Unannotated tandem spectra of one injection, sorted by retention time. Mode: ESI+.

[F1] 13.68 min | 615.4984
615.495:100 613.326:8 547.985:5 226.954:5 315.274:4 434.920:3 282.278:3 335.265:3 600.389:3 573.013:3 106.957:3 360.250:3 555.467:3 606.592:3 611.480:3 359.269:3 338.270:2 414.197:2 503.504:2 613.223:2 337.267:2 286.272:2 391.018:2 280.267:2 566.972:2 268.295:2 613.132:2 313.258:2 206.783:1

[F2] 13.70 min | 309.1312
309.132:100 158.960:13 307.236:11 221.022:8 200.024:8 236.133:8 202.252:6 185.131:6 207.129:6 290.075:5 186.993:5 225.135:4

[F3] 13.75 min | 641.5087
641.510:100 639.391:6 638.757:4 359.266:4 285.178:4 457.280:4 359.212:3 551.587:3 292.127:3 639.311:3 307.264:3 437.181:3 205.109:2 489.143:2 562.981:2 272.074:2 534.178:2 609.447:2 639.555:2 639.692:2 339.148:2 639.520:2 124.081:2 639.465:2 186.086:2 284.262:2 576.511:2 621.632:2 337.280:2 429.213:2 618.982:2 638.498:2 362.436:1 639.018:1 637.825:1

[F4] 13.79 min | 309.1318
309.128:100 90.977:16 175.036:10 307.184:9 292.073:8 245.108:8 268.997:7 232.153:7 270.007:7 144.985:6 307.158:6 168.062:5 243.941:5 101.069:5 226.066:5 185.127:4 307.124:4

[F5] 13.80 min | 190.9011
87.974:100 132.973:44 183.968:43 136.095:41 174.090:41 149.106:36 105.013:34 185.974:34 151.083:29 150.114:23 132.988:21 150.099:19

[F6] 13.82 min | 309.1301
309.128:100 307.188:13 267.108:13 134.061:12 251.247:9 267.055:9 170.098:8 175.153:7 246.113:7 241.007:7 250.134:7 278.096:7 306.916:6 116.970:6 242.077:4

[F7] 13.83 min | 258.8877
90.976:100 122.104:22 227.035:16 190.904:14 257.033:14 243.163:14 155.965:13 201.118:13 189.050:12 122.937:11 176.091:11 180.187:11 204.101:11 238.005:11 87.976:10 200.976:10 212.087:10 90.951:9 191.038:9 227.055:9 216.086:9 195.992:8

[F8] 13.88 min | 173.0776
173.079:100 130.063:11 154.120:7 90.975:5

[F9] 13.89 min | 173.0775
173.078:100 130.063:8

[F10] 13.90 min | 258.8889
90.977:100 204.010:16 133.063:15 161.095:14 229.107:13 176.000:11 183.103:11 135.089:10 257.177:9 210.887:8 257.117:8 241.092:7 193.000:7 132.987:6 170.990:6 247.094:5

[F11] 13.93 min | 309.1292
309.128:100 240.895:19 307.107:13 242.847:11 168.078:10 174.012:10 221.020:10 249.184:10 143.082:9 242.923:7 90.973:6 199.123:5

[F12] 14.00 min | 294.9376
226.950:100 158.962:69 90.975:44 237.073:17 255.116:16 272.976:14 278.114:14 293.175:14 86.060:13 171.098:13 247.967:12 149.092:11 172.091:11 266.134:11 80.950:11 189.073:10 256.262:9 229.007:7 172.057:6 235.239:6 137.082:5

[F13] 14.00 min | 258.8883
90.977:100 257.108:20 241.086:19 240.087:14 190.905:12 200.085:11 175.086:10 157.080:8 214.920:8 87.976:7 203.112:7 218.113:7 237.999:7 257.177:7 201.171:7 242.085:5 216.158:4

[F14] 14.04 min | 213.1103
213.112:100 106.088:6 199.093:4 116.973:4 152.120:3 119.062:3 131.081:2

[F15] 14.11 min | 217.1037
217.103:100 80.946:17 90.978:10 160.104:7 133.925:6 177.069:4 194.003:4 148.936:4 178.104:4 159.017:4 174.954:4 202.088:3 192.962:2

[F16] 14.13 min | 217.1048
217.104:100 80.949:19 90.979:12 177.101:5 149.075:3 198.108:3 148.928:3 163.106:3 188.147:2 152.984:2 112.964:2 92.903:1

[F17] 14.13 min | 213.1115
213.113:100 130.083:10 129.046:7 115.965:6 84.083:6 156.067:5 159.074:5

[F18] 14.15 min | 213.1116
213.112:100 130.084:19 185.038:8 197.074:8 130.966:5 132.071:5 196.113:4

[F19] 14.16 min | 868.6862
868.688:100 804.551:4 867.181:3 866.565:3 505.236:2 866.985:2 865.706:2 864.736:2 226.947:2 326.718:2 866.488:2 373.254:2 865.751:2 866.942:2 613.522:2 844.590:2 283.019:2 797.663:2 864.102:2 864.573:2 710.664:2 866.705:2 135.121:2 621.488:2 746.490:2 788.325:2 208.001:2 805.599:2 841.645:2 850.850:2 866.618:1

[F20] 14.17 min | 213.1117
213.111:100 157.073:6 153.107:4 129.046:4 168.987:4 145.043:4 130.090:3 173.062:3

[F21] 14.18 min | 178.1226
178.125:100 119.050:62 120.066:11 118.039:10 91.054:10 175.122:10 138.104:9 111.087:8

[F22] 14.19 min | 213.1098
130.087:100 84.080:94 152.104:72 123.117:69 144.992:66 206.948:63 195.126:53 202.002:50 143.121:41

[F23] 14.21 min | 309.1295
309.127:100 267.059:12 142.000:9 146.063:9 307.146:9 133.956:8 172.977:8 196.057:8 285.019:7 280.124:6 249.138:6 247.081:5

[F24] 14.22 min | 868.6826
868.684:100 385.270:5 865.501:4 804.555:4 226.947:3 294.843:3 866.549:2 502.330:2 860.612:2 855.573:2 863.208:2 816.035:2 865.567:2 641.834:2 866.591:2 805.551:2 835.155:2 207.997:2 688.630:2 837.146:2 863.556:2 840.378:2 213.106:2 716.971:2 274.037:1 673.092:1 854.366:1 504.218:1 310.703:1

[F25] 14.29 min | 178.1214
119.054:100 137.105:43 152.130:37 118.870:34 132.963:34 90.977:26 176.078:22

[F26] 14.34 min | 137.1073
137.107:100 79.023:9

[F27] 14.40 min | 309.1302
309.131:100 169.104:17 307.150:16 106.950:13 211.103:9 101.059:9 172.980:9 214.069:9 124.089:8 200.115:8 216.900:7 181.089:7 264.073:7 284.045:7

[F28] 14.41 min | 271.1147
271.119:100 156.068:17 204.987:16 133.933:15 184.894:14 134.972:13 119.055:13 124.087:12 173.078:12 90.974:11 229.154:10 215.096:10 203.046:6 148.068:5

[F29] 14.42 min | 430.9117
226.950:100 158.964:32 90.976:24 429.278:18 429.305:17 429.347:12 302.097:10 363.934:9 233.030:8 429.215:8 428.908:7 392.255:6 208.020:6 298.967:6 364.210:6 390.262:6 407.197:6 428.383:6 365.189:5

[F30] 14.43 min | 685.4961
617.512:100 618.508:52 619.516:9 617.422:7 616.306:5 101.070:5 681.909:5

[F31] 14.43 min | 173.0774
173.078:100 130.061:5

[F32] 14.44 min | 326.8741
90.977:100 158.964:92 261.898:37 284.904:21 279.902:17 284.883:17 325.267:16 282.287:15 285.903:14 325.202:13 190.909:12 82.948:12 205.091:11 80.945:10 281.892:10 162.084:9 279.814:9 201.094:9 243.883:9 261.018:9 286.904:9 190.021:8 209.009:8 233.893:8 289.156:8 219.892:8 263.899:8 251.907:7 268.071:7 288.891:5 302.082:5 91.028:4

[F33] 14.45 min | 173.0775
173.078:100 130.061:4 90.979:4 151.939:3

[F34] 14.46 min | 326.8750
158.964:100 90.978:52 284.902:16 279.900:14 216.141:14 199.899:14 245.291:12 96.011:12 325.144:12 203.878:11 244.883:11 261.889:11 302.924:10 80.946:10 267.079:10 233.903:9 242.136:8 243.888:8 260.815:7 325.290:7 245.879:7 310.273:7 251.919:6 116.970:6 259.127:6 253.877:5

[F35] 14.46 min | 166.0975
166.100:100 124.086:53 125.083:23 83.063:20 84.046:13 107.058:10 109.054:9 126.090:9 148.084:9 84.059:8 123.084:8

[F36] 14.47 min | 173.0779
173.077:100 90.882:7 117.043:5 130.064:4 146.078:4

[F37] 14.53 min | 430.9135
226.953:100 158.964:56 226.928:31 428.308:22 90.978:19 428.252:14 429.285:12 428.350:11 163.114:10 227.949:10 252.974:10 311.268:10 318.010:9 158.019:8 243.073:8 163.059:7 205.982:7 365.043:7 294.940:6 429.209:6 128.104:6 184.004:6

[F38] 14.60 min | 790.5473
184.072:100 790.540:75 605.549:61 603.536:26 606.555:23 649.512:22 651.533:20 747.497:17 787.606:13 164.008:12 788.551:12 788.624:11 786.583:10 627.531:9 267.271:8 604.538:8 652.546:8 607.560:8 786.551:7 787.532:7 725.550:6 748.481:6 145.996:6 341.307:6 463.191:6 786.628:6 120.966:5 779.734:5 606.499:5 650.529:5 651.468:5 748.509:5 628.547:5 731.485:5 146.983:4 265.257:4

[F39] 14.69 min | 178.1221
178.124:100 119.051:20 160.120:4 161.106:4 91.054:3 162.097:3

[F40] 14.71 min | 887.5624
627.535:100 283.017:96 628.539:69 629.551:47 341.302:37 885.543:30 625.520:28 883.528:19 630.554:17 887.558:16 884.529:16 203.177:15 626.525:15 627.472:8 603.533:7 184.071:7 605.546:7 151.146:6 601.522:5 267.266:5 623.499:5 269.221:5 284.020:4 606.557:4 342.306:4

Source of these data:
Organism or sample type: Mus musculus
Acquired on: Bruker impact HD (Q-TOF)
Study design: Maternal and fetal metabolites of pregnant mice at embryonic day 16.5 were profiled by LC-MS.
Time: embryonic day 16.5
Study: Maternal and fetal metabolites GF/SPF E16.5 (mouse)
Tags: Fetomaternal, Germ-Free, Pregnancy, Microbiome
